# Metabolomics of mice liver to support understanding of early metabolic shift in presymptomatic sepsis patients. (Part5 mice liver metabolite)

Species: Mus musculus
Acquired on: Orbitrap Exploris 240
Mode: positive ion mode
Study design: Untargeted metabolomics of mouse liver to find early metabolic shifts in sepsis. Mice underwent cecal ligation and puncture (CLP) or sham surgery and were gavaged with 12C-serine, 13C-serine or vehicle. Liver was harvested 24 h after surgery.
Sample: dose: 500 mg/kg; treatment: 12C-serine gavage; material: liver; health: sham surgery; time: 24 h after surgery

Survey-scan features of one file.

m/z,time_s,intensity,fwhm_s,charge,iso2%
746.717,450,8.4e5,6,-,-
212.164,453,1.3e6,3,-,-
222.068,453,9.0e5,3,-,-
236.072,454,8.0e5,3,-,-
158.027,455,7.9e5,3,-,-
197.152,455,5.0e5,3,-,-
268.188,455,8.5e5,3,-,-
167.107,455,3.1e5,5,-,-
347.170,456,9.9e5,3,-,-
314.850,456,2.6e5,5,-,-
203.128,457,1.2e6,3,-,-
181.122,458,1.3e6,3,-,-
461.291,458,7.6e5,3,-,-
505.317,459,8.7e5,3,-,-
851.801,459,4.9e5,4,-,-
381.254,459,1.2e6,3,-,-
205.143,459,1.1e6,3,-,-
820.054,459,9.9e5,3,-,-
683.713,459,7.8e5,3,-,-
683.546,460,9.7e5,3,-,-
223.133,460,9.1e5,3,-,-
205.122,460,6.1e5,3,-,-
186.149,460,5.1e5,3,-,-
271.190,460,2.7e5,4,-,-
201.149,460,2.6e5,4,-,-
104.963,460,2.4e5,5,-,-
257.222,461,1.1e6,3,-,-
337.116,461,6.4e5,3,-,-
163.075,461,7.6e5,5,-,-
384.296,461,6.7e5,3,-,-
367.269,461,4.6e5,3,-,-
381.298,462,2.8e5,5,-,-
259.238,463,1.6e6,3,-,-
163.977,463,2.9e5,7,-,-
217.122,463,8.1e5,3,-,-
239.149,463,2.5e5,5,-,-
299.062,464,1.1e6,3,-,-
378.212,465,1.2e6,3,-,-
495.224,465,1.1e6,3,-,-
298.178,465,1.3e6,3,-,-
